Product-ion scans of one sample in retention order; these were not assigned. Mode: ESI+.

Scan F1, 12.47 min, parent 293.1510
56.9730 14
59.0100 9
81.0590 13
95.0700 12
100.9840 73
111.0350 9
121.0911 8
123.1151 100
148.9111 13
197.1830 13
219.0010 13
233.1890 10
237.0770 10
275.1240 16

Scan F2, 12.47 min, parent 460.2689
119.1200 100
120.1460 52
135.0650 18
135.9670 11
225.0181 4
227.0471 5
240.9971 4
416.2050 10

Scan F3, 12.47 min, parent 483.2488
69.0650 100
102.0720 8
119.1120 31
123.1210 11
135.1000 7
143.0721 5
184.1260 5
202.0510 8
284.1461 6
334.6810 7
391.6810 7
412.2811 7
464.9970 9
465.3760 6

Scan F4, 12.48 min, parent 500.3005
59.0171 5
86.0340 100
88.0360 20
89.0001 6
119.1100 9
133.1260 8

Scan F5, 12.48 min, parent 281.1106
54.9821 6
56.9561 21
60.9411 15
69.0311 39
81.0500 6
83.0660 18
84.9891 15
91.0260 12
107.1180 61
111.0240 11
119.0891 9
129.0730 8
133.1071 8
135.0450 100

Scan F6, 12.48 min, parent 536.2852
73.0521 6
122.0841 27
123.1390 5
149.0370 21
166.9850 13
221.1840 7
223.1131 5
239.0660 8
281.0951 17
299.1211 100
345.0120 19
359.0381 14
415.0041 36
503.1250 9

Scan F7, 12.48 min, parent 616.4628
69.1021 22
71.0430 24
81.0531 30
88.0540 51
115.1571 67
117.1530 46
119.0610 93
120.1430 33
133.0870 100
134.9801 46
174.9100 39
215.9920 27
229.1941 32
503.2681 44

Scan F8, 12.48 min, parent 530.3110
74.1070 18
88.0900 14
114.0921 11
114.9471 6
116.0571 100
119.0741 55
120.1340 9
133.0581 4

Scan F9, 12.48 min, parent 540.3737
104.0490 83
119.0920 8
123.1320 8
155.0180 12
184.0260 100
202.1081 11
207.1651 26
216.1930 20
229.1450 9
261.2110 24
305.1400 8
361.3720 13
416.0840 8
522.3420 26

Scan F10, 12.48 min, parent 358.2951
54.9770 11
81.0670 4
135.0990 10
161.0531 21
190.8311 6
191.1711 100
225.1151 8
269.1071 26

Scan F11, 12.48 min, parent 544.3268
70.0140 6
88.0370 100
89.1120 23
96.9901 6
102.1360 37
119.0600 47
124.1040 7
129.1290 10
130.0310 90
133.0500 17
184.0450 6
327.3260 8
456.7521 7
472.9120 6

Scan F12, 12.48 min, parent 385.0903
90.9920 5
99.0100 5
102.0790 5
119.0540 100
149.0260 7
221.0901 9
225.0220 28
227.0350 5
239.0170 14
299.0970 7

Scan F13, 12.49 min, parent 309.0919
58.9141 100
68.9560 7
83.0590 8
95.1100 9
120.9680 11
123.0421 63
133.0370 10
135.0640 8
137.0881 6
164.9570 7
207.0800 12
212.7901 9
248.9771 7
291.2450 7

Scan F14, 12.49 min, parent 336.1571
56.9640 5
59.9491 6
71.0570 4
96.0820 3
121.0241 4
123.1111 22
124.1320 20
135.9731 80
148.9550 7
166.1610 3
241.9950 10
295.0610 10
318.0940 4
336.1570 100

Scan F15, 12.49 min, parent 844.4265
119.0370 100
164.8770 29
199.0670 28
411.0911 32
413.1341 28
429.0820 19
437.2541 42
438.1360 19
453.1471 28
541.1490 19
567.7180 40
616.2610 28
639.7910 34
649.9000 26

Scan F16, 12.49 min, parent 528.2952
89.0400 7
114.0100 100
118.9770 20
133.0590 6
135.0791 5
327.2281 4
331.0731 6
387.2560 7

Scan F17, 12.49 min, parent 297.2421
54.9721 5
56.9640 4
69.0420 5
95.1240 4
99.0420 6
133.0511 72
134.0291 100
226.0450 4
227.0360 6
227.9531 7
280.3160 5

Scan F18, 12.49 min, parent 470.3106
58.9600 33
87.0540 58
102.0730 51
123.1280 35
142.1520 92
143.0450 47
156.2020 66
169.0350 32
256.2601 46
370.3361 100
381.3060 34
399.2610 35
417.3400 59
452.1620 49

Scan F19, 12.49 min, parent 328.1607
68.9701 6
81.0750 11
84.0320 7
84.9850 7
91.1070 10
98.9140 23
143.0270 7
145.0240 9
202.0110 8
220.9841 74
225.0311 28
239.0560 100
293.1590 12
310.2201 10

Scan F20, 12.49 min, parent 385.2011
82.9990 6
119.0851 5
175.0571 23
225.0190 5
227.0170 9
231.0820 8
275.0760 10
331.1400 100

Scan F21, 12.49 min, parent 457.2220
119.0500 100
120.0490 9
132.9741 5
148.9451 10
166.8871 8
221.1120 9
225.0430 15
239.1290 14
295.0981 5
299.0420 13

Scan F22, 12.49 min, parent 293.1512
57.0401 23
101.0660 5
123.0810 4
123.9891 5
161.0850 26
164.9830 20
171.1190 21
175.0500 5
179.0770 6
203.1550 28
221.0650 100
236.1820 4

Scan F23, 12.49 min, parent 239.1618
55.0241 23
56.9560 52
69.0210 27
73.0810 43
81.0591 39
89.0750 35
90.9840 69
95.0810 33
97.0181 28
104.9620 50
109.1050 24
123.0210 41
164.9300 24
221.1171 100

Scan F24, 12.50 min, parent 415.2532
117.8700 4
118.9230 100
133.1440 17
135.0560 29

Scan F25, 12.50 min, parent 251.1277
56.9581 21
58.9740 100
81.0270 9
98.9481 28
107.0771 11
109.1480 6
120.0510 8
133.1300 10
135.0440 7
149.0170 33
153.0470 10
191.1420 8
209.1280 18
233.0831 16

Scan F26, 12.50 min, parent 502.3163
72.0241 5
73.9771 7
88.1230 100
90.0151 72
119.0171 44
120.0730 10
133.0451 6
135.0581 5
174.0251 5
300.0790 4

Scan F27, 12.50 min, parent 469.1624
80.9800 39
83.0130 35
102.1100 39
123.1080 100
168.0410 39
182.0890 74
183.9921 36
184.9601 33
202.0910 74
320.9510 50
321.3891 33
409.2100 70
451.2250 47
452.1211 35

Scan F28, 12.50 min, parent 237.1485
56.9171 100
58.9410 65
68.9350 61
83.0290 61
95.0180 100
105.0680 60
107.1171 62
111.1020 61
121.1021 73
159.0240 58
179.1021 57
191.1020 74
219.1261 89
219.9740 97

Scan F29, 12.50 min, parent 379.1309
71.0371 60
85.1030 37
89.1081 68
121.0940 59
123.0920 69
132.9570 50
165.0910 41
194.9871 37
250.1270 91
267.0731 97
284.9720 91
319.2061 100
351.0390 38
361.3181 74

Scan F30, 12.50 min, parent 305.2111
68.9991 12
81.0630 11
91.1190 13
92.1301 10
109.0870 22
111.0161 16
121.0660 13
144.9541 9
163.0180 14
163.9810 100
212.1740 12
245.0500 10
259.2410 13
287.1731 27

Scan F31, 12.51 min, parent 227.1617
54.9470 100
55.9701 41
56.9750 12
59.9421 14
67.0750 16
72.9190 14
83.0050 48
84.0450 21
88.0151 24
95.0920 37
97.0470 11
109.0950 27
199.9910 9
210.1790 15

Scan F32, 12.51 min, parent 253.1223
57.0070 66
69.0401 42
81.0930 42
83.1111 28
94.9560 52
97.0600 29
99.0410 67
109.1050 44
123.1550 26
141.0350 43
179.0540 30
197.1201 59
228.9970 28
235.0190 100

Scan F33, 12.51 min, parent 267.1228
56.9770 89
69.0051 43
85.0010 44
95.0741 48
97.1340 57
99.0011 34
109.1080 58
123.1041 62
133.0770 100
137.0331 37
146.9920 31
179.0510 39
224.9940 47
249.0630 45

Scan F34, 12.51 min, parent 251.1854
56.9630 70
58.9791 100
59.9720 43
73.0051 22
98.9890 29
100.9980 57
140.0850 20
150.1461 37
192.1470 26
196.0070 88
210.0631 23
224.1240 69
234.0140 22
235.1270 68

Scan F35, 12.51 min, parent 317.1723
56.9771 27
85.0720 30
97.0801 36
102.0080 24
121.1331 34
123.0851 37
133.0130 26
175.0220 28
216.0970 34
217.0661 100
257.0270 26
261.0421 29
271.0580 42
299.0850 26

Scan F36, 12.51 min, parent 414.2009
74.0391 7
102.0760 6
119.0191 100
120.0861 49
132.9550 10
134.0661 4
135.0830 5

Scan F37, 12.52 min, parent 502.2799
88.0270 100
119.0930 15
120.0500 7
298.9010 4

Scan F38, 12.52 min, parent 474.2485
73.0070 11
119.0940 98
149.0190 51
167.0101 46
221.1221 72
225.0851 92
227.0680 11
239.0491 100
281.0721 19
295.0991 72
299.0500 84
313.0731 15
355.0570 11
369.0681 80

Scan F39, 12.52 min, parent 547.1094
119.1040 47
120.1310 22
132.1190 5
133.0470 100
529.3431 5

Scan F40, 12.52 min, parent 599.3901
119.0160 21
123.1420 38
133.0540 48
184.1761 100
185.1101 35
216.1190 91
285.1470 24
298.2531 75
336.2021 23
385.1010 25
385.4050 47
437.1430 52
499.3070 31
499.6110 22

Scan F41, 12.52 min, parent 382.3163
56.8970 14
59.0021 100
85.0380 10
88.0140 14
101.0720 23
114.9510 10
117.0930 14
123.0700 23
124.0680 31
136.9890 9
137.9901 82
173.1221 20
218.1761 9
322.0691 8

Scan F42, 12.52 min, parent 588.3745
109.1261 15
119.0650 24
124.9490 21
133.1091 16
173.1700 28
174.1500 60
227.1140 100
229.1181 24
381.2601 36
383.0721 56
399.2000 98
553.3370 67
571.5690 15
588.3790 42

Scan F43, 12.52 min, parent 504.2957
72.0410 7
73.9450 7
88.0340 100
89.0670 31
90.0710 65
119.0991 47
120.0380 8
121.1310 5
133.0130 6
135.0091 7
174.0540 5
290.2210 4
298.9850 6

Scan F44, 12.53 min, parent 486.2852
72.0580 6
74.0301 15
85.0230 5
88.1220 100
102.1421 66
119.1260 32
123.1490 5
127.0481 8
135.0760 9
184.0520 11
185.2260 11
203.1031 5
285.0160 5
312.2870 5

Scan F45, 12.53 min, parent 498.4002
83.0521 44
86.9571 34
88.9911 90
123.0780 80
133.0410 69
184.1571 36
202.0990 84
283.1180 100
284.1021 72
412.3800 44
413.7981 29
427.3281 42
452.1421 35
485.2610 36

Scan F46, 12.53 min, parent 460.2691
73.0300 13
91.0320 7
119.1190 8
120.1200 7
149.0370 13
167.0580 10
340.9911 15
358.3700 4
359.0490 100
429.1111 35
445.0670 5

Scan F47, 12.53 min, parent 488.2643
74.0080 88
119.0900 100
135.0020 22
281.1020 4
415.1610 8

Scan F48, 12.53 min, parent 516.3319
85.0790 28
119.1301 100
120.0291 39
123.0960 10
133.0800 7
135.0550 22
202.0180 14
216.0540 9
221.1630 8
225.0360 11
239.0121 14
284.6960 12
385.2341 7
416.2300 16

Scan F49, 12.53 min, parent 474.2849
59.9411 28
119.1510 100
133.0681 7
135.0520 12

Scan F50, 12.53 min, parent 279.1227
56.8900 15
69.0600 6
133.0480 6
149.0031 100

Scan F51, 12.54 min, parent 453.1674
82.9971 9
86.0870 19
102.0741 11
115.0850 8
123.1600 100
125.0571 9
133.1131 11
134.9930 10
168.1121 87
240.0741 9
240.9760 12
395.1780 16
419.0331 11
437.0660 13

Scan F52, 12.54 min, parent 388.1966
70.9820 10
83.0770 8
85.0860 9
101.0480 18
111.0680 26
129.1470 37
147.0270 24
174.9890 20
175.9010 10
202.0240 15
227.0131 10
227.9960 8
331.0850 26
332.0211 100

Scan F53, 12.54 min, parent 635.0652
61.9221 24
120.9731 23
123.0741 19
164.8300 23
288.9920 16
349.0880 20
419.8420 16
420.9501 15
428.1811 21
453.4270 15
519.0530 16
544.1890 18
557.2940 25
617.1900 100

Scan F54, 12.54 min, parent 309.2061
56.9471 21
58.9291 100
69.0080 9
81.0630 9
95.0501 9
107.0201 10
109.1260 15
117.0400 9
121.1150 9
123.0230 77
135.0750 9
207.0610 9
213.1360 10
291.1761 13

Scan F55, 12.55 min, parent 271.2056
54.9600 36
57.0691 79
68.9950 36
71.0320 36
88.0531 58
95.0750 60
109.0230 57
130.0460 60
142.0851 100
147.0330 37
197.1200 58
211.1510 39
229.0390 61
253.0600 51

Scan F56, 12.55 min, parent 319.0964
74.9840 15
95.1260 15
99.0051 100
105.0290 41
109.0610 25
119.0901 14
121.0441 51
123.0620 16
145.0670 19
148.9371 41
225.0531 23
241.0660 32
273.2591 17
301.1591 52

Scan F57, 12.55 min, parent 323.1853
57.0051 84
68.9840 31
83.0730 38
95.0010 30
99.0240 100
123.0620 74
133.0460 42
135.0610 58
173.0940 34
188.9640 36
212.9360 31
251.2521 32
263.0990 35
305.2690 41

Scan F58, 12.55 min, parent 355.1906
56.9130 8
73.0571 70
91.0490 62
103.1260 6
119.1190 27
133.0571 6
135.1080 9
157.0990 7
161.0120 7
173.0421 9
184.9900 6
268.9580 14
285.0100 100
337.2561 5

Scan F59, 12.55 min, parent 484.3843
69.0490 67
71.0360 56
89.0270 94
99.9921 84
102.0980 77
123.1251 99
133.0700 100
184.0880 54
202.0840 95
216.0350 86
285.3140 84
334.8000 72
335.2881 40
412.9540 59

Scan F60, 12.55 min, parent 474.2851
59.9730 22
119.0741 100
120.1240 40
133.0470 7
134.9861 13
416.1541 4
457.1250 6

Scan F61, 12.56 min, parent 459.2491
73.0480 6
91.0900 10
119.1151 100
120.0660 8
133.0500 8
149.0210 26
166.9650 19
221.1400 21
225.0110 32
227.0130 5
239.0701 25
295.2080 10
299.0041 27
313.1360 4

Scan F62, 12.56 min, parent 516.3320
88.1070 6
102.1360 100
103.1230 48
104.0760 19
119.0320 43
120.0300 11
120.9120 5
135.0660 4
136.1040 4
183.9780 7
225.0600 8
226.0990 4
239.1140 9
240.0511 5

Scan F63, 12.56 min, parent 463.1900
73.0461 13
91.0130 8
149.0490 9
149.9531 7
166.9151 7
225.0791 6
329.0521 7
341.0380 6
341.8841 22
359.1140 35
359.9571 100
430.0450 39
445.2350 7
446.0231 6

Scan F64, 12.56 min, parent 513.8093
100.1220 25
102.1081 34
123.1441 100
145.0060 28
165.0271 26
184.0230 47
216.0290 41
256.2930 25
284.1790 33
285.3280 50
334.7151 29
391.7601 65
406.7231 80
454.0020 26

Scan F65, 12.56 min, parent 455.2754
85.9161 21
100.1241 18
107.1091 10
111.1090 10
119.0801 9
123.1090 100
133.0250 16
155.0160 9
168.0640 67
231.2410 13
239.0920 9
241.0040 23
395.2130 12
437.1550 21

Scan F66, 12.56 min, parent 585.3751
84.0340 19
102.0031 49
184.2300 28
202.1141 100
216.1870 23
284.1700 52
385.1870 39
427.2870 19
461.4211 18
467.3470 34
481.2291 19
485.5070 29
526.2361 21
567.1740 20

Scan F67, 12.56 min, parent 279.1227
58.0361 9
69.0440 6
81.0650 6
82.9731 6
87.0520 5
107.9911 5
132.9730 6
134.0890 6
148.9550 96
149.9980 100
171.0511 5
207.1620 5
224.1510 5
262.1031 5

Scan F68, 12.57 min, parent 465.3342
123.1390 29
133.1631 43
166.9910 34
330.9390 28
343.9181 44
360.0251 81
360.9130 46
361.2220 31
361.8011 89
362.1541 88
429.2411 34
432.1360 100
447.4010 29
448.2211 28

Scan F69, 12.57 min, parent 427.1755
56.9751 10
71.0540 14
121.1021 13
139.0981 30
185.0730 34
202.7650 4
203.1351 100

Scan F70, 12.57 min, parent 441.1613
98.9960 38
119.0480 100
120.0930 4
133.0490 4
352.1620 12

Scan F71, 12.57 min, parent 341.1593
54.9320 8
56.9830 6
72.9561 82
81.0561 7
91.0090 79
95.0821 4
99.0671 100
123.1111 5
133.1450 7
161.1010 9
165.0491 4
177.0680 12
323.1970 12
325.0700 28

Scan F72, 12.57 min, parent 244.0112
54.9491 82
56.9260 10
73.0661 26
83.0220 100
84.9750 10
102.0120 8
111.9320 10
123.1051 7
141.1610 9
159.9460 24
162.0741 7
188.0320 12
215.9711 13
226.0771 9

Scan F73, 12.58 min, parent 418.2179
119.0411 100
120.0510 83
121.1100 22
133.0430 4
142.0790 4
209.1230 4
418.2120 12

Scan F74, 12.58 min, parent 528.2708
56.9260 4
58.9000 5
71.0920 5
84.9521 8
88.0551 7
89.0470 18
114.0510 100
119.0471 19
133.0650 12
135.0201 7
177.0040 10
327.3040 6
331.1810 16
387.2771 6

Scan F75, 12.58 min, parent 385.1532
83.0461 9
175.0170 22
225.0580 4
227.0840 9
231.1490 8
275.0221 11
331.1480 100

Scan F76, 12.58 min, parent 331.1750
56.9670 16
70.9891 21
81.0630 9
82.9970 22
90.9620 13
98.9230 100
100.9990 9
108.0610 37
174.9651 84
176.9470 9
228.9770 22
231.0530 16
271.0630 15
274.9901 29

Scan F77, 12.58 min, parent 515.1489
100.0751 100
101.0490 31
102.0530 8
120.1360 11
121.0030 11
135.0150 5

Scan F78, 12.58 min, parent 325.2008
69.0370 13
71.0440 16
80.9270 21
83.0980 11
85.0600 16
98.9880 14
123.0680 17
133.0920 36
191.1041 17
209.1000 95
237.0421 100
268.9450 20
279.1141 16
307.2020 24

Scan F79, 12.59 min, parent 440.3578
56.9220 5
71.0230 9
85.0610 14
89.1000 16
104.0930 17
119.1480 100
120.0831 10
133.0670 18
135.0051 5
177.0340 7
183.9280 27
239.0931 6
422.0630 6
422.4180 6

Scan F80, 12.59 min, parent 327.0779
57.0030 15
72.9720 11
81.0110 8
91.0240 7
95.0260 7
98.9830 30
122.9980 17
221.0461 82
225.1331 38
227.0951 7
239.0320 100
253.9980 7
293.2030 7
310.1740 10

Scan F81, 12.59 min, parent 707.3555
437.1430 54
438.2180 100
438.6750 11

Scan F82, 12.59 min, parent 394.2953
59.9090 16
81.0410 10
84.9821 45
93.0630 5
109.0900 5
123.1520 11
123.9961 6
127.0990 5
136.0210 13
141.9671 5
156.9991 7
183.1721 5
191.0430 7
394.2910 100

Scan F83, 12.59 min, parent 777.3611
116.0441 11
259.9751 10
273.2821 8
291.3250 9
313.0491 8
377.8340 10
437.2340 100
449.4010 10
569.1500 11
643.3080 13
649.3770 9
659.4760 9
740.9490 10
759.3410 12

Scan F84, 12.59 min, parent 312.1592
56.9651 12
69.1020 13
73.0110 8
91.0610 9
112.1131 35
169.0531 37
197.0740 14
199.1040 21
220.9881 12
222.0690 23
226.0150 13
227.0320 100
239.0190 14
240.0271 27

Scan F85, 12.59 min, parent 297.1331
57.0190 14
68.9520 10
73.1010 7
81.0460 8
83.0800 6
91.0911 5
98.9670 5
133.0950 72
134.0701 100
226.0580 5
227.0900 8
228.0280 16
280.2430 7
283.9460 7

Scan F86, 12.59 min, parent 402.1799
99.0240 100
100.0260 30
119.1050 49
120.1200 29
166.9660 19
171.1510 19
220.9670 23
222.0280 35
225.0871 49
226.1020 55
239.1080 25
240.0190 34
296.0970 56
314.0041 22

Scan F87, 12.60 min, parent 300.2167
56.9571 27
85.0650 17
86.0760 76
95.0720 9
102.0351 14
115.0230 9
123.0920 50
143.0970 19
193.1061 10
202.0651 12
215.9640 15
264.9880 12
282.0581 20
300.2141 100

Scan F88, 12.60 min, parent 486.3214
59.9740 14
74.0150 29
100.1170 7
102.1380 100
119.1140 63
124.0661 5
184.1990 8
185.1540 7
223.0461 6
303.2240 8
314.9970 7
415.0660 6
415.4300 7
451.2250 6

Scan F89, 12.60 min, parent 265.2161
56.9100 94
68.9070 55
81.0620 64
95.1090 93
97.1211 52
107.0171 56
109.0600 53
111.0790 45
121.1310 48
133.0220 100
145.1520 49
149.0401 52
209.0941 58
247.1580 57

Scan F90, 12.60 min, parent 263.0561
56.9801 77
68.9970 59
83.0780 46
95.0760 100
109.0731 59
113.1021 55
119.1080 42
123.0621 86
133.0211 73
147.1070 43
161.0650 47
202.8830 46
221.1051 80
245.0851 55

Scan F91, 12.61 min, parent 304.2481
55.0190 12
57.9170 30
68.9690 37
71.0180 7
80.9890 7
83.0950 7
88.0910 10
91.0021 89
99.0470 14
111.0810 100
212.2130 92
215.0611 7
256.3191 12
286.1021 11

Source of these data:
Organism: Homo sapiens
MS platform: Orbitrap Eclipse
Preparation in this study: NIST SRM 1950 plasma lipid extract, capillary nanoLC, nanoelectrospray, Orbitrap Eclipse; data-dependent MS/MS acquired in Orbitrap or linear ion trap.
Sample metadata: material: plasma (NIST SRM 1950 reference material); method: MS/MS in quadrupole linear ion trap
Project: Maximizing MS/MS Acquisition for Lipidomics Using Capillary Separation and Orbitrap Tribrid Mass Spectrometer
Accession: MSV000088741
